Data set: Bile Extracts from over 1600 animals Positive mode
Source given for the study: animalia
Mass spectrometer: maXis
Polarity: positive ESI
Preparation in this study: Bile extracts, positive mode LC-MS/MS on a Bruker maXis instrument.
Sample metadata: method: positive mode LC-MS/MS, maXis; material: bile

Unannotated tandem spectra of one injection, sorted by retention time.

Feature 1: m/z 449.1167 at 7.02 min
95.0941/0.163
107.0551/0.133
109.1077/0.154
121.1057/0.125
131.0870/0.206
145.1043/0.275
147.1253/0.152
149.1002/0.151
161.1024/0.135
165.0908/0.162
173.1023/0.135
179.1075/0.413
180.1147/0.138
181.1166/0.174
185.1364/0.135
191.1087/0.123
193.1262/1.000
194.1274/0.186
205.1290/0.187
217.1595/0.138
219.1400/0.176
233.1233/0.208
247.1368/0.124
261.1591/0.124
262.1935/0.338
265.1483/0.137
369.2969/0.173
447.2561/0.151

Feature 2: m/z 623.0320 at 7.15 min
125.9927/0.047
269.9417/0.054
287.9494/0.054
289.9438/0.069
291.9364/0.043
309.9535/0.071
329.9571/0.050
331.9560/0.134
333.9536/0.054
351.9598/0.098
353.9475/0.043
373.9625/0.061
391.9736/0.048
393.9696/0.210
413.9790/0.173
415.9781/0.129
455.9853/0.197
457.9882/0.062
475.9909/0.194
477.9912/0.365
478.9953/0.046
539.8998/0.072
540.0062/1.000
541.0063/0.136
558.0185/0.329
559.0292/0.047
621.3344/0.049
623.0319/0.912

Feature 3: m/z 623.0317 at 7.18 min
125.9905/0.043
165.0929/0.074
247.9289/0.056
248.9852/0.046
287.9473/0.047
289.9482/0.059
290.9274/0.057
311.9407/0.052
331.9556/0.146
351.9554/0.089
353.9552/0.078
354.9416/0.045
371.9676/0.040
393.9708/0.235
395.9666/0.049
413.9769/0.161
415.9748/0.151
455.9881/0.245
457.9811/0.072
475.9945/0.236
477.9888/0.430
478.9921/0.044
540.0052/1.000
541.0112/0.144
558.0168/0.345
621.3223/0.044
621.3574/0.055
623.0341/0.902

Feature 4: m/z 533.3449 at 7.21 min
121.1038/0.019
123.1176/0.020
133.1057/0.026
147.1187/0.030
157.1056/0.021
161.1275/0.020
162.1147/0.160
163.1163/0.041
195.1041/0.022
198.1032/0.020
198.1292/0.019
225.1156/0.038
235.1224/0.024
241.0795/0.019
331.2280/0.032
332.2148/0.020
347.2202/0.025
367.2268/0.023
405.2719/0.020
407.2375/0.034
499.2887/0.026
530.2903/0.020
530.3909/0.020
530.4348/0.034
530.4636/0.054
531.3303/0.097
531.4463/0.050
533.3423/1.000

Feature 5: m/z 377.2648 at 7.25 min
105.0630/0.033
136.0831/0.030
182.1685/0.030
187.1102/0.029
199.1075/0.027
216.0965/0.028
235.1283/0.036
264.2732/0.060
346.2173/0.029
347.2579/0.051
375.2482/0.097
377.2658/1.000

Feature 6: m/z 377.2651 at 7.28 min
95.0549/0.039
95.0896/0.033
97.0728/0.051
105.0664/0.037
107.0574/0.039
109.0710/0.035
116.0059/0.043
121.0657/0.086
123.0308/0.035
154.9345/0.039
155.0895/0.039
177.1381/0.037
178.1023/0.041
179.1069/0.040
185.0737/0.035
261.2072/0.035
317.2292/0.039
375.2444/0.069
377.2642/1.000

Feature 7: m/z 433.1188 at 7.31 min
95.0883/0.384
105.0759/0.297
107.0899/0.509
109.1052/0.472
119.0865/0.363
121.1047/0.585
133.1045/0.418
135.1191/0.502
145.1030/0.378
147.1191/0.807
149.1343/0.619
159.1200/0.432
161.1343/0.734
163.1511/0.419
173.1324/0.389
175.1503/0.579
187.1509/0.459
189.1664/0.733
201.1634/0.585
203.1817/0.338
215.1819/1.000
229.1963/0.439
243.2121/0.479
277.2198/0.381
303.2328/0.466
317.2484/0.454
413.3365/0.959
414.3456/0.558

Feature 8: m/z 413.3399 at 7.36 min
95.0896/0.553
105.0737/0.337
107.0901/0.619
109.1043/0.764
119.0894/0.299
121.1043/0.603
123.1191/0.241
133.1040/0.672
135.1196/0.874
145.1033/0.273
147.1195/0.662
149.1355/0.671
159.1212/0.427
161.1357/1.000
163.1487/0.435
173.1350/0.500
175.1481/0.494
187.1505/0.516
189.1669/0.500
201.1653/0.497
203.1795/0.342
205.1599/0.235
215.1815/0.736
217.1953/0.243
229.1953/0.466
243.2108/0.511
303.2290/0.407
413.3394/0.882

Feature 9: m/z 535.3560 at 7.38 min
95.0926/0.047
111.0833/0.054
143.0856/0.044
162.1105/0.077
163.1221/0.061
191.0724/0.044
193.1252/0.043
195.1142/0.064
201.1628/0.043
209.1202/0.053
213.1660/0.074
225.1138/0.240
251.1895/0.048
275.1726/0.045
293.1354/0.047
329.2107/0.051
331.2258/0.043
333.2391/0.184
334.2523/0.069
371.1757/0.063
381.1877/0.057
413.2352/0.057
532.3325/0.051
532.3738/0.043
532.4293/0.060
533.2592/0.073
533.3362/0.576
535.3565/1.000

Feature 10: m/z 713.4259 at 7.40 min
147.0837/0.012
161.1342/0.012
184.0749/0.038
225.1135/0.012
229.1252/0.013
255.1559/0.010
267.1089/0.010
271.1578/0.010
272.2345/0.010
275.1244/0.011
327.2213/0.011
357.1644/0.010
361.1765/0.019
369.2025/0.021
381.2903/0.014
381.3205/0.011
396.2189/0.012
399.2261/0.014
506.3329/0.022
583.2559/0.012
675.3724/0.011
677.3667/0.012
710.3821/0.040
710.4341/0.026
710.5071/0.015
711.2090/0.013
711.4044/0.123
713.4262/1.000

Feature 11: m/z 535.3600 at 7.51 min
104.0442/0.025
109.1093/0.038
126.0338/0.032
135.1186/0.046
141.0379/0.026
147.1033/0.024
148.0151/0.026
149.0892/0.028
162.1179/0.029
184.0793/0.031
185.1283/0.025
199.1255/0.042
201.1676/0.033
207.1364/0.026
209.1169/0.044
213.1634/0.024
225.1132/0.171
268.0826/0.025
333.2363/0.136
335.2401/0.030
488.2905/0.028
500.2517/0.026
532.3109/0.044
532.3663/0.046
533.3145/0.083
533.3513/0.125
533.4416/0.025
535.3576/1.000

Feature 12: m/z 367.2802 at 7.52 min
95.0927/0.126
105.0587/0.050
109.0958/0.094
111.0940/0.074
115.0692/0.073
121.1002/0.080
129.0752/0.095
137.0983/0.050
143.0876/0.087
147.1155/0.089
157.1061/0.077
159.1253/0.050
168.0876/0.048
171.1239/0.066
179.1090/0.062
184.0337/0.049
185.1322/0.050
187.1489/0.049
193.0883/0.053
194.0780/0.062
209.1117/0.051
243.1056/0.053
309.2773/0.540
311.2916/0.243
352.2892/0.211
365.2653/0.172
367.2786/1.000

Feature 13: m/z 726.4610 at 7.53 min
126.0249/0.063
135.1216/0.060
161.1324/0.071
173.1319/0.062
184.0766/0.072
201.1661/0.086
202.0873/0.063
203.1302/0.057
203.1806/0.057
215.1813/0.105
217.1947/0.048
229.1989/0.067
243.2140/0.083
250.1082/0.077
255.2079/0.054
271.2073/0.049
316.1511/0.043
370.2000/0.050
381.3125/0.311
382.3213/0.086
396.2186/0.070
410.2409/0.045
424.2451/0.058
506.3265/1.000
507.3304/0.321
508.3374/0.117
723.4147/0.068
724.3960/0.063

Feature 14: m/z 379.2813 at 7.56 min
119.0929/0.067
123.1226/0.060
151.1205/0.056
164.0920/0.060
171.0449/0.063
171.9870/0.056
184.0653/0.081
185.0225/0.079
186.9980/0.060
188.9999/0.111
193.0544/0.079
203.0231/0.077
203.1863/0.058
207.1280/0.060
209.0726/0.071
209.1873/0.069
219.1317/0.062
251.1358/0.074
260.2348/0.055
261.2603/0.056
280.1725/0.056
302.2554/0.062
332.9508/0.060
339.2371/0.056
348.2150/0.054
377.1501/0.068
377.2576/0.197
379.2808/1.000

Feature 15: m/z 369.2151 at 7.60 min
97.0177/0.074
131.0840/0.102
143.0861/0.070
145.1063/0.113
167.0566/0.103
168.0798/0.070
185.0645/0.080
203.1788/0.079
264.2713/0.069
267.0019/0.113
268.9753/0.186
269.9824/0.078
283.0309/0.115
284.0305/0.070
285.0100/1.000
286.0152/0.128
299.0632/0.520
300.0582/0.117
303.0193/0.208
309.2816/0.393
310.2804/0.096
311.2954/0.328
326.0399/0.096
333.2342/0.077
352.2898/0.102
355.0674/0.134
367.2714/0.140
369.2166/0.162

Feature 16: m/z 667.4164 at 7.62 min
121.1055/0.027
126.0226/0.037
149.1411/0.029
151.1134/0.029
184.0737/0.063
277.1697/0.029
293.1869/0.032
323.1898/0.027
323.2568/0.030
327.2017/0.034
329.1994/0.040
345.1504/0.030
345.2028/0.034
347.2241/0.033
347.2541/0.068
357.1671/0.107
359.1907/0.037
361.1886/0.077
375.1736/0.036
377.1990/0.073
463.2738/0.029
664.3878/0.116
664.4288/0.063
664.5888/0.059
665.3989/0.524
665.5382/0.047
665.5844/0.052
667.4144/1.000

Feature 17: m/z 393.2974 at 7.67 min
105.0688/0.073
105.9397/0.059
149.0065/0.063
149.0362/0.055
171.0798/0.068
187.0638/0.111
192.1011/0.058
241.1205/0.069
251.0291/0.065
260.1134/0.064
267.1026/0.055
318.2631/0.055
337.2988/0.063
351.1276/0.058
378.2721/0.143
378.3171/0.073
391.2061/0.066
391.2366/0.152
391.2870/0.074
393.2950/1.000

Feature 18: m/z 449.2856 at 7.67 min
119.0890/0.084
121.0988/0.078
123.0912/0.050
154.9923/0.080
155.0329/1.000
156.0272/0.043
157.0546/0.066
159.0428/0.112
160.0822/0.322
161.1428/0.062
173.1008/0.071
175.1639/0.054
179.1261/0.052
193.1025/0.045
210.1390/0.053
217.1589/0.063
223.1607/0.054
225.0303/0.078
226.0237/0.047
264.0155/0.044
283.2354/0.047
289.2175/0.050
313.2798/0.045
317.2491/0.097
322.2482/0.049
358.3005/0.048
393.3777/0.094
447.3591/0.046

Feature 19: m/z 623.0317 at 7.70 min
184.0732/0.038
247.9340/0.044
269.9379/0.050
287.9478/0.054
289.9454/0.103
291.9376/0.047
292.9258/0.039
331.9535/0.148
333.9483/0.039
351.9616/0.088
353.9569/0.041
371.9726/0.052
393.9740/0.189
413.9771/0.205
414.9714/0.049
415.9613/0.117
455.9877/0.237
457.9866/0.069
475.9940/0.276
477.9883/0.378
478.9832/0.050
496.0018/0.040
540.0051/1.000
541.0028/0.153
558.0173/0.340
621.3458/0.048
621.3937/0.114
623.0322/0.960

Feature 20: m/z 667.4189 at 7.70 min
137.0957/0.021
159.1198/0.028
184.0677/0.030
203.1273/0.021
295.1714/0.022
303.1941/0.020
309.2783/0.023
329.1914/0.027
342.1772/0.023
343.1881/0.021
357.1700/0.134
358.1770/0.041
361.1978/0.119
373.1612/0.035
375.1741/0.053
377.1921/0.053
504.3002/0.035
505.3283/0.021
525.3272/0.021
647.3900/0.021
649.4033/0.027
651.4106/0.021
664.3892/0.049
664.5396/0.021
664.5839/0.035
665.2804/0.040
665.3926/0.322
667.4161/1.000

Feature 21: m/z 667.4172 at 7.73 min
105.0735/0.037
125.0987/0.055
126.0267/0.033
165.0898/0.035
175.1543/0.037
184.0553/0.036
184.0790/0.049
195.1006/0.043
213.1240/0.036
213.1639/0.039
253.1878/0.034
329.2007/0.091
332.2008/0.037
347.2043/0.036
357.1663/0.079
358.1699/0.037
359.1909/0.059
361.2059/0.073
373.1625/0.042
376.2127/0.042
377.1853/0.093
504.3245/0.034
564.3511/0.035
664.4040/0.101
664.5986/0.042
665.2197/0.034
665.3985/0.483
667.4160/1.000

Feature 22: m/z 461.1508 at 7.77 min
121.1036/0.071
149.0943/0.113
165.0905/0.119
169.0447/0.171
179.0770/0.105
179.1077/0.265
180.0992/0.058
185.1297/0.059
191.1438/0.123
193.1171/0.057
201.1649/0.084
205.1554/0.147
222.1233/0.085
235.1307/1.000
236.1370/0.193
249.0915/0.069
249.1451/0.457
250.1471/0.153
261.2182/0.201
263.1615/0.073
263.2044/0.075
277.1760/0.098
291.1921/0.183
292.1973/0.090
305.2072/0.150
333.2421/0.111
459.3049/0.112
461.1485/0.344

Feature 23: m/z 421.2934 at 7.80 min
125.0940/0.046
135.1206/0.067
146.9791/0.051
149.1000/0.092
149.1372/0.064
184.0803/0.062
198.1197/0.044
229.2026/0.058
231.2214/0.084
262.1935/0.045
350.2611/0.054
391.2802/0.067
401.2797/0.048
419.2488/0.047
419.2863/0.112
421.2945/1.000

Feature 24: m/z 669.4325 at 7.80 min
119.0897/0.021
184.0745/0.042
277.1100/0.017
312.1257/0.016
331.1751/0.018
331.2229/0.047
332.1943/0.019
343.1565/0.020
344.1891/0.021
347.2204/0.026
357.1672/0.034
359.1781/0.029
361.1532/0.044
361.1941/0.216
362.1894/0.054
363.2115/0.034
365.2263/0.019
369.1828/0.017
373.1555/0.019
377.1895/0.043
504.3129/0.017
666.3338/0.026
666.3862/0.094
666.4227/0.091
667.2491/0.021
667.2907/0.029
667.4179/0.460
669.4321/1.000

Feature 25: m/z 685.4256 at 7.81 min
173.1384/0.029
184.0514/0.063
184.0768/0.101
193.1291/0.033
199.1349/0.048
361.1960/0.029
375.1633/0.037
375.2245/0.034
377.1971/0.040
381.3241/0.028
389.1364/0.039
393.2004/0.044
497.3153/0.032
506.3296/0.031
556.3229/0.041
650.4120/0.030
653.3695/0.030
665.3896/0.043
669.4374/0.037
682.2776/0.034
682.3178/0.039
682.3828/0.135
682.4298/0.151
682.5831/0.031
683.2051/0.033
683.2627/0.079
683.4106/0.926
685.4296/1.000

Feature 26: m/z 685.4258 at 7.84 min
109.1046/0.036
163.0493/0.032
165.0946/0.032
173.1273/0.031
184.0705/0.083
229.1287/0.030
243.1705/0.049
301.1479/0.033
301.1790/0.040
331.2260/0.031
333.2524/0.030
343.1733/0.033
345.1496/0.030
345.1757/0.033
349.2394/0.031
361.1822/0.030
362.1961/0.030
377.1998/0.057
391.2264/0.033
405.2112/0.031
651.3666/0.031
653.4020/0.031
657.3690/0.030
681.3925/0.037
682.4034/0.148
683.3032/0.107
683.4178/0.770
685.4275/1.000

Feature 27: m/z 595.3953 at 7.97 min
107.0519/0.023
135.1174/0.044
155.0878/0.029
177.1334/0.022
184.0733/0.028
201.1312/0.027
217.1906/0.022
252.1751/0.030
273.1882/0.044
279.2307/0.050
301.0843/0.022
301.1151/0.026
301.1442/0.024
303.1519/0.249
304.1296/0.025
304.1595/0.055
328.1768/0.039
343.1910/0.055
345.1273/0.026
345.2034/0.473
346.2114/0.088
361.2205/0.022
363.2055/0.023
449.2516/0.027
565.3549/0.023
592.3781/0.034
593.3856/0.231
595.3928/1.000

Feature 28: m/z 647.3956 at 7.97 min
95.0925/0.059
125.0925/0.046
155.1066/0.049
171.1209/0.039
184.0671/0.040
203.1267/0.059
291.1988/0.041
321.2347/0.050
327.1957/0.048
343.1891/0.071
345.1799/0.044
345.2078/0.077
346.1847/0.040
347.2127/0.040
349.2269/0.082
351.2144/0.072
353.1390/0.054
355.1523/0.094
357.1656/0.833
358.1231/0.052
358.1685/0.202
359.1745/0.068
363.2168/0.050
417.3108/0.044
644.4266/0.143
645.3090/0.085
645.3936/0.375
647.3920/1.000

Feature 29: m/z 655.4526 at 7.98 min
171.1145/0.019
173.1179/0.025
184.0701/0.042
189.1124/0.019
303.1519/0.023
327.1925/0.019
329.1855/0.026
331.1870/0.020
331.2258/0.052
333.2390/0.043
345.1999/0.062
347.1382/0.030
347.2138/0.077
349.2236/0.021
359.1855/0.028
360.1954/0.024
361.1688/0.031
363.1929/0.041
399.2476/0.021
453.3037/0.025
506.3265/0.019
627.3576/0.023
652.4216/0.096
652.5854/0.049
653.2461/0.026
653.4333/0.578
653.6006/0.042
655.4526/1.000

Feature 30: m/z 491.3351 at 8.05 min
121.1051/0.035
133.0987/0.038
151.0807/0.039
163.1362/0.035
195.0658/0.038
196.1149/0.086
197.0801/1.000
198.0788/0.084
208.1349/0.046
211.0833/0.045
214.1224/0.111
225.1090/0.504
226.1112/0.036
227.1216/0.070
240.1470/0.040
275.1897/0.038
277.2091/0.036
289.2121/0.040
290.2142/0.043
308.2603/0.071
428.3069/0.046
429.3183/0.038
460.2422/0.054
460.3343/0.218
461.3551/0.086
462.3636/0.042
489.3346/0.068
491.3376/0.130

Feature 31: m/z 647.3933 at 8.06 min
123.0856/0.039
125.0937/0.042
151.1184/0.047
203.1355/0.043
307.2391/0.039
327.1960/0.066
334.2099/0.038
343.1906/0.032
345.2103/0.077
347.2218/0.059
349.2303/0.037
351.1393/0.038
353.1399/0.036
353.2354/0.113
355.1512/0.229
357.0718/0.053
357.1683/0.658
358.1680/0.151
359.1819/0.103
363.2133/0.033
365.2219/0.040
427.3280/0.040
627.4132/0.038
644.4000/0.063
644.4719/0.067
645.4086/0.215
645.4424/0.236
647.3884/1.000

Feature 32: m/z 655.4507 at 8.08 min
95.0567/0.037
135.1221/0.038
145.1037/0.026
149.0993/0.027
153.1363/0.028
184.0741/0.052
329.1889/0.028
331.2274/0.046
332.2280/0.026
345.2032/0.074
346.2098/0.038
347.1685/0.026
347.2126/0.041
361.1768/0.034
361.2099/0.037
363.2153/0.050
375.2494/0.030
377.1945/0.026
391.2178/0.028
403.2780/0.037
531.3284/0.032
635.4291/0.029
652.2905/0.026
652.3602/0.049
652.4177/0.098
652.5141/0.030
653.4311/0.566
655.4470/1.000

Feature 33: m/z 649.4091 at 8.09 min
125.0989/0.040
147.1203/0.036
151.1074/0.026
153.0912/0.025
184.0782/0.031
279.2130/0.027
304.2336/0.025
307.2267/0.041
307.2605/0.052
313.2177/0.026
314.1891/0.029
344.2040/0.028
345.1982/0.038
353.1554/0.040
353.1934/0.046
353.2256/0.048
354.2334/0.040
355.1475/0.053
357.1677/0.518
358.1425/0.067
358.1707/0.095
359.1658/0.069
361.1969/0.062
411.2895/0.033
646.4218/0.056
646.5799/0.036
647.3949/0.675
649.4071/1.000

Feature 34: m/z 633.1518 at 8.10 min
125.1013/0.015
184.0652/0.017
185.1209/0.016
203.1297/0.022
223.0594/0.025
224.0693/0.017
225.0437/0.032
286.0081/0.015
287.0115/0.023
299.0596/0.036
300.0558/0.024
301.0587/0.039
327.1922/0.016
341.1718/0.022
343.1615/0.038
343.1892/0.044
345.1959/0.047
355.0713/0.027
356.0658/0.033
357.0656/0.049
361.0217/0.025
365.2171/0.016
374.0918/0.014
629.3917/0.015
630.4058/0.040
631.3152/0.017
631.4338/0.081
633.1497/1.000

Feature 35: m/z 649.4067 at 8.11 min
149.1342/0.026
165.0932/0.024
184.0777/0.026
189.0952/0.021
307.2697/0.026
308.2616/0.023
329.2173/0.024
345.2050/0.063
346.2036/0.025
349.2336/0.024
353.2295/0.054
355.1500/0.061
356.1629/0.024
357.1667/0.554
358.1149/0.024
358.1747/0.114
359.1850/0.059
360.1859/0.027
361.1983/0.059
363.2193/0.022
646.3873/0.035
646.4252/0.045
646.4561/0.037
646.5578/0.025
647.2999/0.053
647.3876/0.401
647.5808/0.023
649.4089/1.000

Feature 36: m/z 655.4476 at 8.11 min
121.1079/0.031
184.0726/0.043
233.1513/0.030
275.1306/0.037
281.2091/0.031
329.2091/0.037
331.2263/0.029
333.2158/0.032
345.2067/0.058
346.2146/0.031
347.2212/0.111
348.2230/0.033
349.2151/0.027
355.0721/0.030
359.1622/0.026
361.1457/0.035
361.2023/0.048
362.1928/0.030
363.1827/0.039
363.2091/0.041
375.2481/0.048
403.2296/0.025
403.2945/0.042
652.3447/0.026
652.4293/0.133
653.2740/0.028
653.4359/0.688
655.4460/1.000

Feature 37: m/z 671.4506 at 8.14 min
184.0725/0.053
193.1239/0.015
209.1183/0.044
211.1462/0.019
331.2294/0.018
333.2386/0.039
345.2086/0.023
357.1676/0.017
359.1915/0.031
361.1980/0.113
362.1980/0.033
363.2170/0.028
377.2013/0.033
379.2211/0.028
453.3070/0.018
467.3151/0.026
468.3204/0.024
638.4269/0.018
643.3918/0.016
651.4284/0.015
667.4142/0.035
668.3151/0.016
668.4204/0.148
669.1838/0.016
669.2252/0.023
669.2876/0.042
669.4346/0.697
671.4469/1.000

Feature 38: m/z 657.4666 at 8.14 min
135.1169/0.024
221.1533/0.022
225.1137/0.022
253.1637/0.022
275.2073/0.023
277.2178/0.018
281.2021/0.019
331.2248/0.026
333.2322/0.056
335.2528/0.021
343.1842/0.019
345.2017/0.041
347.2177/0.093
348.2226/0.025
361.1601/0.023
361.1982/0.026
363.1744/0.029
363.2121/0.026
365.1898/0.033
375.2074/0.019
375.2589/0.041
376.2550/0.020
403.2815/0.075
653.4188/0.022
653.4496/0.022
654.4446/0.160
655.4518/0.668
657.4675/1.000

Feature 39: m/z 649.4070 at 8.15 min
184.0773/0.020
345.2005/0.035
347.2174/0.018
355.1548/0.017
357.1655/0.649
358.1696/0.112
359.1498/0.023
359.1775/0.037
361.2011/0.021
646.4052/0.017
646.4506/0.021
647.3944/0.173
649.4052/1.000

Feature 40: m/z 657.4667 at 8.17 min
121.1067/0.017
153.0923/0.019
155.0907/0.018
184.0800/0.016
209.1164/0.016
249.1543/0.015
331.2184/0.037
333.2379/0.035
335.2556/0.021
345.1983/0.027
346.2083/0.032
347.2177/0.150
349.2310/0.015
359.2183/0.017
361.1817/0.015
361.2064/0.018
363.1573/0.019
363.1864/0.024
363.2101/0.022
365.1949/0.016
403.2177/0.018
555.3363/0.017
555.3668/0.017
653.4469/0.032
654.4472/0.142
655.2759/0.024
655.4440/0.587
657.4667/1.000

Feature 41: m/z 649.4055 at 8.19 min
99.0376/0.011
184.0761/0.014
198.1340/0.012
345.2064/0.028
355.1507/0.028
356.1603/0.010
357.0670/0.015
357.1664/0.479
358.1703/0.132
359.1832/0.056
361.1944/0.020
363.2051/0.017
646.4372/0.020
646.4634/0.026
647.3056/0.027
647.3967/0.159
649.4077/1.000

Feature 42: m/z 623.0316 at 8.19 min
125.9916/0.053
267.9418/0.045
269.9419/0.046
287.9529/0.057
289.9396/0.076
290.9254/0.059
291.9409/0.045
329.9480/0.044
331.9543/0.151
333.9525/0.062
351.9577/0.106
353.9552/0.061
373.9596/0.066
393.9695/0.255
413.9793/0.144
415.9685/0.152
416.9710/0.044
455.9870/0.200
457.9864/0.070
475.9926/0.194
477.9879/0.436
539.9070/0.064
540.0061/0.862
541.0003/0.127
558.0118/0.324
621.3812/0.064
621.4237/0.082
623.0322/1.000

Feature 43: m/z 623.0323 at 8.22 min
125.9925/0.047
248.9830/0.042
287.9554/0.055
289.9464/0.053
290.9258/0.045
329.9612/0.051
331.9540/0.160
333.9508/0.075
351.9537/0.049
352.9398/0.042
353.9630/0.055
393.9722/0.196
413.9523/0.080
413.9816/0.100
415.9701/0.136
455.9903/0.257
457.9888/0.066
475.9945/0.252
477.9911/0.323
478.9736/0.087
540.0088/0.929
541.0107/0.152
558.0186/0.310
619.4367/0.044
620.4222/0.051
620.5736/0.041
621.4212/0.094
623.0329/1.000

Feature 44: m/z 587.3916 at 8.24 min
95.0928/0.015
107.0871/0.009
109.1087/0.010
159.0816/0.008
173.1212/0.009
217.1624/0.008
262.1118/0.012
263.1302/0.057
264.1377/0.011
275.1949/0.008
277.2098/0.011
279.1595/0.012
293.1349/0.064
295.0975/0.016
295.1524/0.227
296.1534/0.048
297.2052/0.008
315.2143/0.009
331.2311/0.013
332.2189/0.010
361.1895/0.013
459.3620/0.008
555.3793/0.013
556.3338/0.009
556.3783/0.008
585.3359/0.014
585.3777/0.015
587.3898/1.000

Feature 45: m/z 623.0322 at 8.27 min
269.9401/0.037
287.9478/0.039
289.9447/0.069
290.9267/0.036
291.9398/0.038
311.9476/0.039
331.9554/0.115
333.9462/0.040
351.9601/0.073
353.9542/0.042
393.9706/0.193
395.9633/0.035
413.9774/0.133
415.9740/0.128
455.9879/0.173
457.9830/0.063
475.9930/0.207
477.9883/0.392
478.9886/0.050
540.0065/0.971
541.0060/0.117
558.0155/0.334
559.0182/0.043
623.0319/1.000

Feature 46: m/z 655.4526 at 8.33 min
175.1469/0.021
189.0928/0.024
203.1081/0.023
263.2409/0.017
275.1276/0.021
305.2014/0.020
329.2031/0.019
331.2207/0.036
333.2379/0.025
345.1980/0.016
346.2076/0.049
347.1877/0.034
347.2238/0.041
349.2566/0.017
357.1667/0.032
358.1620/0.027
359.1775/0.057
361.2012/0.081
362.1946/0.019
363.2140/0.119
364.2164/0.032
371.2230/0.020
651.4330/0.026
652.2878/0.020
652.4224/0.283
653.2711/0.017
653.4382/0.666
655.4539/1.000

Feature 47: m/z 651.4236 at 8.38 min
121.1019/0.021
147.1215/0.019
184.0780/0.022
307.2623/0.093
308.2650/0.019
309.2768/0.015
329.2111/0.019
341.2223/0.021
344.1961/0.017
345.2014/0.026
347.2157/0.111
348.2157/0.031
356.1747/0.018
357.1650/0.358
358.1197/0.015
358.1660/0.072
359.1312/0.036
359.1812/0.159
360.1808/0.031
361.1946/0.062
363.2112/0.046
551.3251/0.018
648.3971/0.044
648.4723/0.042
648.5872/0.044
649.4081/0.663
649.5841/0.022
651.4222/1.000

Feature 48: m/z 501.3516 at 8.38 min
109.1101/0.058
126.0195/0.068
131.0953/0.066
135.1192/0.071
143.0782/0.047
159.1180/0.074
163.0139/0.054
169.1123/0.066
185.1279/0.056
209.1090/0.076
211.1015/0.062
212.1115/0.090
213.1577/0.072
227.1120/0.061
227.1797/0.089
244.1948/0.051
245.2078/0.047
267.1298/0.052
315.2067/0.070
316.2345/0.089
317.2313/0.048
325.1642/0.050
325.2792/0.048
331.2700/0.052
381.2417/0.058
466.2345/0.049
499.3215/0.143
501.3505/1.000

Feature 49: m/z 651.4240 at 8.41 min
203.1294/0.008
228.1670/0.007
307.2258/0.006
307.2613/0.026
308.2694/0.010
327.1887/0.007
344.1889/0.006
345.1910/0.010
346.2056/0.008
347.1532/0.006
347.2187/0.063
348.2263/0.010
357.1674/0.199
358.1346/0.012
358.1707/0.037
359.1802/0.046
360.1886/0.010
361.2024/0.018
363.2133/0.025
366.3326/0.006
395.2178/0.008
647.3865/0.006
648.3829/0.017
648.4669/0.013
648.5851/0.014
649.2421/0.006
649.4125/0.167
651.4213/1.000

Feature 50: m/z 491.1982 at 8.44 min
95.0906/0.280
109.1064/0.404
123.1215/0.313
133.1049/0.160
135.1205/0.153
137.1306/0.251
141.1317/0.316
147.1194/0.247
149.1338/0.160
151.1159/0.183
155.1428/0.587
163.1479/0.188
175.1486/0.160
179.1452/0.180
196.1121/0.215
214.1269/0.175
235.2414/0.224
245.2272/0.720
253.2527/0.721
263.2342/0.458
281.2510/0.411
299.2624/0.420
335.2524/0.927
336.2566/0.293
341.2991/0.491
342.2981/0.198
363.2879/1.000
364.2851/0.182

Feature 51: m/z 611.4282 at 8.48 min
107.0893/0.016
109.0997/0.016
129.0724/0.021
135.1191/0.017
151.1110/0.016
171.0753/0.019
177.1194/0.016
203.1325/0.027
223.1502/0.018
241.1648/0.018
289.2094/0.018
291.1971/0.036
302.2099/0.016
316.1884/0.038
317.1755/0.022
319.1180/0.023
319.1875/0.322
320.1909/0.052
321.1684/0.015
321.2320/0.015
323.1874/0.015
333.2133/0.027
347.2157/0.020
400.2732/0.017
401.2912/0.015
608.4337/0.018
609.4148/0.148
611.4268/1.000
